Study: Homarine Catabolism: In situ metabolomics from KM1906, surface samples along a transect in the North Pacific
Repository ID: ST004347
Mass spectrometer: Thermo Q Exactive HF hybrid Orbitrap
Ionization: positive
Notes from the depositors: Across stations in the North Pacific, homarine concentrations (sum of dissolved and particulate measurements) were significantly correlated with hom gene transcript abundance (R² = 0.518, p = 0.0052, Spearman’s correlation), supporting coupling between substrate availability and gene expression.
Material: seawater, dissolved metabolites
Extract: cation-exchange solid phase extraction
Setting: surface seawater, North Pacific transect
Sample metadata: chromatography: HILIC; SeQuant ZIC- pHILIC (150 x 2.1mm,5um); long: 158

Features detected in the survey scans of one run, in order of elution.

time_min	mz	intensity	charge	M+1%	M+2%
2.03	369.135	5.9e4	-	-	-
2.03	343.296	5.7e4	-	-	-
2.03	172.039	5.5e4	-	-	-
2.03	105.044	3.4e4	-	-	-
2.03	131.086	2.9e4	-	-	-
2.03	203.139	2.8e4	-	-	-
2.03	285.147	2.5e4	-	-	-
2.03	396.917	2.2e4	-	-	-
2.04	85.065	7.2e4	-	-	-
2.04	207.092	7.1e4	-	-	-
2.06	145.076	1.9e4	-	-	-
2.07	250.086	7.1e4	-	-	-
2.07	222.113	5.6e4	-	-	-
2.07	453.344	5.1e4	-	-	-
2.07	296.141	3.0e4	-	-	-
2.07	294.170	2.8e4	-	-	-
2.09	127.039	7.6e4	-	-	-
2.09	490.058	7.3e4	-	-	-
2.09	169.134	6.1e4	-	-	-
2.09	466.983	4.6e4	-	-	-
2.09	157.084	3.9e4	-	-	-
2.09	276.217	3.6e4	-	-	-
2.09	288.290	3.2e4	-	-	-
2.09	312.229	3.2e4	-	-	-
2.09	177.102	2.8e4	-	-	-
2.09	181.163	1.9e4	-	-	-
2.10	513.135	7.4e4	-	-	-
2.10	244.064	6.6e4	-	-	-
2.10	287.139	4.7e4	-	-	-
2.10	342.107	4.5e4	-	-	-
2.10	218.175	4.3e4	-	-	-
2.10	261.091	3.3e4	-	-	-
2.10	183.055	3.0e4	-	-	-
2.10	155.070	2.9e4	-	-	-
2.10	246.080	2.2e4	-	-	-
2.10	213.065	1.8e4	-	-	-
2.12	242.081	6.2e4	-	-	-
2.12	435.090	5.0e4	-	-	-
2.12	160.133	5.0e4	-	-	-
2.12	245.158	4.8e4	-	-	-
2.12	452.116	4.2e4	-	-	-
2.12	445.001	4.2e4	-	-	-
2.12	364.072	3.6e4	-	-	-
2.12	440.045	3.3e4	-	-	-
2.12	181.134	3.0e4	-	-	-
2.12	158.072	2.9e4	-	-	-
2.12	227.333	2.9e4	-	-	-
2.12	235.075	2.6e4	-	-	-
2.12	265.155	2.5e4	-	-	-
2.12	174.092	2.2e4	-	-	-
2.12	680.481	1.9e4	-	-	-
2.13	240.181	7.4e4	-	-	-
2.13	244.155	7.4e4	-	-	-
2.13	173.117	4.9e4	-	-	-
2.13	127.112	3.4e4	-	-	-
2.13	84.058	2.9e4	-	-	-
2.13	163.087	2.8e4	-	-	-
2.13	340.259	2.5e4	-	-	-
2.13	71.069	1.9e4	-	-	-
2.13	131.163	1.8e4	-	-	-
2.15	223.116	5.1e4	-	-	-
2.15	275.233	4.8e4	-	-	-
2.15	134.060	4.7e4	-	-	-
2.15	215.139	4.3e4	-	-	-
2.15	177.112	4.1e4	-	-	-
2.15	133.105	3.7e4	-	-	-
2.15	105.045	3.0e4	-	-	-
2.15	451.426	2.6e4	-	-	-
2.15	191.111	2.6e4	-	-	-
2.15	264.066	2.4e4	-	-	-
2.15	88.096	2.1e4	-	-	-
2.15	165.139	1.8e4	-	-	-
2.15	462.027	1.8e4	-	-	-
2.16	303.138	2.5e4	-	-	-
2.18	136.100	5.7e4	-	-	-
2.18	189.114	5.2e4	-	-	-
2.18	122.060	3.6e4	-	-	-
2.18	201.132	1.9e4	-	-	-
2.20	131.061	7.1e4	-	-	-
2.20	142.086	6.9e4	-	-	-
2.20	181.026	6.3e4	-	-	-
2.21	140.107	7.3e4	-	-	-
2.21	129.103	4.0e4	-	-	-
2.21	140.082	2.1e4	-	-	-
2.23	172.076	5.0e4	-	-	-
2.23	209.129	3.9e4	-	-	-
2.23	254.046	3.2e4	-	-	-
2.24	170.154	7.7e4	-	-	-
2.24	169.102	7.5e4	-	-	-
2.24	139.087	7.4e4	-	-	-
2.24	199.133	7.3e4	-	-	-
2.24	150.085	7.0e4	-	-	-
2.24	242.139	6.8e4	-	-	-
2.24	195.113	6.7e4	-	-	-
2.24	98.061	6.3e4	-	-	-
2.24	225.135	6.2e4	-	-	-
2.24	264.181	5.9e4	-	-	-
2.24	201.112	5.7e4	-	-	-
2.24	210.107	5.7e4	-	-	-
2.24	251.082	5.7e4	-	-	-
2.24	196.097	5.6e4	-	-	-
2.24	271.957	5.6e4	-	-	-
2.24	137.071	5.5e4	-	-	-
2.24	181.076	5.4e4	-	-	-
2.24	272.233	5.2e4	-	-	-
2.24	159.102	5.0e4	-	-	-
2.24	216.066	4.8e4	-	-	-
2.24	183.113	4.8e4	-	-	-
2.24	240.123	4.8e4	-	-	-
2.24	192.102	4.6e4	-	-	-
2.24	249.124	4.5e4	-	-	-
2.24	262.202	4.0e4	-	-	-
2.24	178.086	3.9e4	-	-	-
2.24	167.082	3.9e4	-	-	-
2.24	290.196	3.7e4	-	-	-
2.24	268.155	3.7e4	-	-	-
2.24	161.071	3.6e4	-	-	-
2.24	140.071	3.4e4	-	-	-
2.24	248.150	3.4e4	-	-	-
2.24	169.097	3.4e4	-	-	-
2.24	82.066	3.1e4	-	-	-
2.24	99.045	2.9e4	-	-	-
2.24	135.117	2.7e4	-	-	-
2.24	262.144	2.7e4	-	-	-
2.24	125.060	2.7e4	-	-	-
2.24	288.181	2.7e4	-	-	-
2.24	274.165	2.6e4	-	-	-
2.26	315.158	7.5e4	-	-	-
2.26	157.086	7.3e4	-	-	-
2.26	183.102	7.3e4	-	-	-
2.26	184.181	7.2e4	-	-	-
2.26	421.093	6.6e4	-	-	-
2.26	216.123	6.4e4	-	-	-
2.26	256.155	6.3e4	-	-	-
2.26	181.086	6.3e4	-	-	-
2.26	256.166	6.2e4	-	-	-
2.26	226.108	6.1e4	-	-	-
2.26	197.129	5.8e4	-	-	-
2.26	210.113	5.8e4	-	-	-
2.26	211.108	5.3e4	-	-	-
2.26	101.080	5.1e4	-	-	-
2.26	224.128	5.0e4	-	-	-
2.26	225.124	5.0e4	-	-	-
2.26	236.092	4.8e4	-	-	-
2.26	223.108	4.6e4	-	-	-
2.26	185.081	4.6e4	-	-	-
2.26	213.066	4.5e4	-	-	-
2.26	127.087	4.5e4	-	-	-
2.26	202.108	4.3e4	-	-	-
2.26	254.139	4.3e4	-	-	-
2.26	225.110	4.3e4	-	-	-
2.26	252.123	4.3e4	-	-	-
2.26	181.097	4.3e4	-	-	-
2.26	193.134	4.0e4	-	-	-
2.26	243.134	3.9e4	-	-	-
2.26	213.124	3.9e4	-	-	-
2.26	83.050	3.9e4	-	-	-
2.26	160.097	3.8e4	-	-	-
2.26	234.113	3.8e4	-	-	-
2.26	167.045	3.7e4	-	-	-
2.26	224.091	3.6e4	-	-	-
2.26	141.102	3.5e4	-	-	-
2.26	276.181	3.4e4	-	-	-
2.26	316.285	3.1e4	-	-	-
2.26	258.134	3.0e4	-	-	-
2.26	272.150	3.0e4	-	-	-
2.26	238.144	2.9e4	-	-	-
2.26	182.081	2.9e4	-	-	-
2.26	119.086	2.8e4	-	-	-
2.26	109.076	2.5e4	-	-	-
2.26	346.175	2.4e4	-	-	-
2.26	157.097	2.3e4	-	-	-
2.26	170.081	2.2e4	-	-	-
2.27	315.301	6.0e4	-	-	-
2.27	252.144	5.6e4	-	-	-
2.27	189.066	4.0e4	-	-	-
2.27	328.164	4.0e4	-	-	-
2.27	128.071	3.8e4	-	-	-
2.27	125.082	3.4e4	-	-	-
2.27	138.085	3.3e4	-	-	-
2.27	139.050	2.9e4	-	-	-
2.29	173.081	5.2e4	-	-	-
2.29	133.134	4.2e4	-	-	-
2.30	138.066	3.3e4	-	-	-
2.30	97.992	3.0e4	-	-	-
2.30	158.097	2.1e4	-	-	-
2.30	160.133	1.6e4	-	-	-
2.32	171.065	3.7e4	-	-	-
2.32	193.096	2.5e4	-	-	-
2.32	256.059	2.3e4	-	-	-
2.32	88.096	2.0e4	-	-	-
2.32	239.128	2.0e4	-	-	-
2.32	60.058	1.6e4	-	-	-
2.32	356.881	1.6e4	-	-	-
2.34	234.918	1.9e4	-	-	-
2.34	230.175	1.9e4	-	-	-
2.34	284.295	1.5e4	-	-	-
2.35	163.050	5.9e4	-	-	-
2.35	126.075	2.9e4	-	-	-
2.35	208.181	1.9e4	-	-	-
2.35	148.039	1.5e4	-	-	-
2.37	288.123	3.8e4	-	-	-
2.37	226.211	2.1e4	-	-	-
2.37	478.865	1.9e4	-	-	-
2.37	148.035	1.7e4	-	-	-
2.37	210.113	1.7e4	-	-	-
2.38	278.903	3.8e4	-	-	-
2.38	184.038	2.3e4	-	-	-
2.38	399.891	1.8e4	-	-	-
2.38	166.975	1.6e4	-	-	-
2.38	240.919	1.5e4	-	-	-
2.40	139.018	5.1e4	-	-	-
2.40	105.045	3.8e4	-	-	-
2.40	99.092	3.4e4	-	-	-
2.40	339.088	2.2e4	-	-	-
2.40	94.029	1.9e4	-	-	-
2.40	384.146	1.8e4	-	-	-
2.40	322.911	1.5e4	-	-	-
2.42	338.056	1.9e4	-	-	-
2.42	227.201	1.5e4	-	-	-
2.42	144.077	1.4e4	-	-	-
2.43	187.050	4.3e4	-	-	-
2.43	212.033	2.8e4	-	-	-
2.46	144.928	3.4e4	-	-	-
2.46	72.045	2.9e4	-	-	-
2.46	208.935	2.2e4	-	-	-
2.46	261.144	1.9e4	-	-	-
2.46	95.019	1.9e4	-	-	-
2.46	272.981	1.9e4	-	-	-
2.48	96.056	7.5e4	-	-	-
2.48	192.096	6.2e4	-	-	-
2.48	110.072	4.6e4	-	-	-
2.48	182.027	2.0e4	-	-	-
2.48	146.071	1.9e4	-	-	-
2.48	134.097	1.9e4	-	-	-
2.48	126.128	1.8e4	-	-	-
2.48	122.072	1.7e4	-	-	-
2.48	153.077	1.5e4	-	-	-
2.49	85.052	4.8e4	-	-	-
2.49	107.061	3.7e4	-	-	-
2.49	140.143	2.7e4	-	-	-
2.49	144.081	2.6e4	-	-	-
2.49	150.128	2.2e4	-	-	-
2.49	121.040	2.2e4	-	-	-
2.49	199.054	2.1e4	-	-	-
2.49	60.058	1.8e4	-	-	-
2.49	136.062	1.7e4	-	-	-
2.49	184.061	1.5e4	-	-	-
2.49	425.267	1.5e4	-	-	-
2.49	120.081	1.4e4	-	-	-
2.51	315.191	7.0e4	-	-	-
2.51	360.248	6.0e4	-	-	-
2.51	106.066	2.5e4	-	-	-
2.51	358.235	2.3e4	-	-	-
2.51	142.004	2.1e4	-	-	-
2.51	149.117	2.0e4	-	-	-
2.51	137.096	1.7e4	-	-	-
2.51	194.080	1.4e4	-	-	-
2.53	69.045	4.7e4	-	-	-
2.53	288.113	2.0e4	-	-	-
2.53	134.090	1.5e4	-	-	-
2.54	198.066	2.2e4	-	-	-
2.54	242.968	1.7e4	-	-	-
2.56	170.071	4.0e4	-	-	-
2.56	84.081	2.8e4	-	-	-
2.56	105.070	2.3e4	-	-	-
2.56	420.333	2.0e4	-	-	-
2.56	128.144	2.0e4	-	-	-
2.56	493.328	1.7e4	-	-	-
2.56	289.248	1.5e4	-	-	-
2.56	213.094	1.5e4	-	-	-
2.57	353.936	4.1e4	-	-	-
2.57	313.177	3.6e4	-	-	-
2.57	75.094	2.3e4	-	-	-
2.57	170.154	2.1e4	-	-	-
2.57	124.040	1.8e4	-	-	-
2.57	135.055	1.7e4	-	-	-
2.57	169.097	1.6e4	-	-	-
2.57	437.346	1.6e4	-	-	-
2.57	141.984	1.4e4	-	-	-
2.59	202.975	5.6e4	-	-	-
2.59	112.087	2.8e4	-	-	-
2.59	355.935	2.1e4	-	-	-
2.59	202.108	1.9e4	-	-	-
2.59	356.280	1.9e4	-	-	-
2.59	244.002	1.8e4	-	-	-
2.59	273.254	1.7e4	-	-	-
2.60	218.937	2.3e4	-	-	-
2.60	162.033	2.2e4	-	-	-
2.60	183.149	2.0e4	-	-	-
2.60	142.098	1.5e4	-	-	-
2.62	73.085	3.5e4	-	-	-
2.62	243.055	2.9e4	-	-	-
2.62	71.050	2.3e4	-	-	-
2.62	68.050	2.1e4	-	-	-
2.62	193.102	2.1e4	-	-	-
2.62	460.269	1.5e4	-	-	-
2.63	104.108	1.8e4	-	-	-
2.63	184.097	1.5e4	-	-	-
2.65	124.097	5.7e4	-	-	-
2.65	304.248	2.2e4	-	-	-
2.65	425.267	2.2e4	-	-	-
2.65	160.023	1.8e4	-	-	-
2.65	125.060	1.8e4	-	-	-
2.65	191.128	1.7e4	-	-	-
2.65	181.015	1.6e4	-	-	-
2.65	167.082	1.5e4	-	-	-
2.66	432.239	2.4e4	-	-	-
2.66	218.212	2.4e4	-	-	-
2.66	168.946	2.3e4	-	-	-
2.66	151.087	1.6e4	-	-	-
2.66	182.081	1.4e4	-	-	-
2.68	361.253	1.5e4	-	-	-
2.70	84.056	4.8e4	-	-	-
2.70	115.051	2.2e4	-	-	-
2.70	189.149	1.5e4	-	-	-
2.71	302.306	1.6e4	-	-	-
2.71	159.113	1.5e4	-	-	-
2.73	136.112	2.0e4	-	-	-
2.73	343.154	1.5e4	-	-	-
2.73	268.155	1.5e4	-	-	-
2.73	195.113	1.5e4	-	-	-
2.74	399.891	1.9e4	-	-	-
2.74	230.065	1.8e4	-	-	-
2.74	182.118	1.7e4	-	-	-
2.76	140.082	1.8e4	-	-	-
2.76	222.149	1.4e4	-	-	-
2.77	304.176	1.5e4	-	-	-
2.77	399.395	1.4e4	-	-	-
2.79	77.039	2.5e4	-	-	-
2.80	186.197	2.5e4	-	-	-
2.80	382.130	1.9e4	-	-	-
2.80	170.081	1.9e4	-	-	-
2.80	200.968	1.8e4	-	-	-
2.80	150.128	1.7e4	-	-	-
2.82	391.961	2.5e4	-	-	-
2.82	186.185	2.4e4	-	-	-
2.82	319.055	1.5e4	-	-	-
2.82	155.045	1.5e4	-	-	-
2.82	356.280	1.5e4	-	-	-
2.84	227.201	2.2e4	-	-	-
2.84	81.071	1.6e4	-	-	-
2.84	185.154	1.5e4	-	-	-
2.84	139.075	1.5e4	-	-	-
2.85	233.186	3.2e4	-	-	-
2.85	84.058	3.2e4	-	-	-
2.85	432.239	1.7e4	-	-	-
2.85	264.160	1.7e4	-	-	-
2.85	184.097	1.6e4	-	-	-
2.85	160.023	1.4e4	-	-	-
2.87	708.512	3.4e4	-	-	-
2.87	145.097	2.4e4	-	-	-
2.87	127.112	1.6e4	-	-	-
2.87	148.039	1.6e4	-	-	-
2.87	117.066	1.5e4	-	-	-
2.87	184.038	1.4e4	-	-	-
2.88	126.128	1.7e4	-	-	-
2.90	235.081	3.3e4	-	-	-
2.90	181.015	1.8e4	-	-	-
2.90	416.374	1.6e4	-	-	-
2.90	428.276	1.6e4	-	-	-
2.93	318.028	3.3e4	-	-	-
2.93	478.866	2.7e4	-	-	-
2.93	165.139	1.7e4	-	-	-
2.94	216.066	6.3e4	-	-	-
2.94	342.108	3.8e4	-	-	-
2.94	153.057	1.9e4	-	-	-
2.94	305.107	1.9e4	-	-	-
2.94	255.075	1.7e4	-	-	-
2.94	112.112	1.5e4	-	-	-
2.94	246.243	1.5e4	-	-	-
2.96	400.888	6.8e4	-	-	-
2.96	193.095	2.3e4	-	-	-
2.96	212.165	1.8e4	-	-	-
2.96	141.984	1.8e4	-	-	-
2.96	284.295	1.5e4	-	-	-
3.02	275.175	1.9e4	-	-	-
3.04	228.123	1.6e4	-	-	-
3.04	371.327	1.4e4	-	-	-
3.05	71.050	1.6e4	-	-	-
3.05	240.233	1.5e4	-	-	-
3.07	148.097	2.0e4	-	-	-
3.07	138.092	1.7e4	-	-	-
3.07	126.075	1.6e4	-	-	-
3.07	108.045	1.5e4	-	-	-
3.08	291.106	2.9e4	-	-	-
3.08	382.877	2.1e4	-	-	-
3.08	189.066	1.5e4	-	-	-
3.08	194.998	1.5e4	-	-	-
3.10	158.081	1.9e4	-	-	-
3.10	168.102	1.6e4	-	-	-
3.10	230.175	1.5e4	-	-	-
3.12	141.114	7.1e4	-	-	-
3.12	128.071	1.9e4	-	-	-
3.12	170.081	1.8e4	-	-	-
3.13	213.065	1.9e4	-	-	-
3.13	239.128	1.7e4	-	-	-
3.13	255.075	1.5e4	-	-	-
3.15	164.107	1.6e4	-	-	-
3.15	521.359	1.5e4	-	-	-
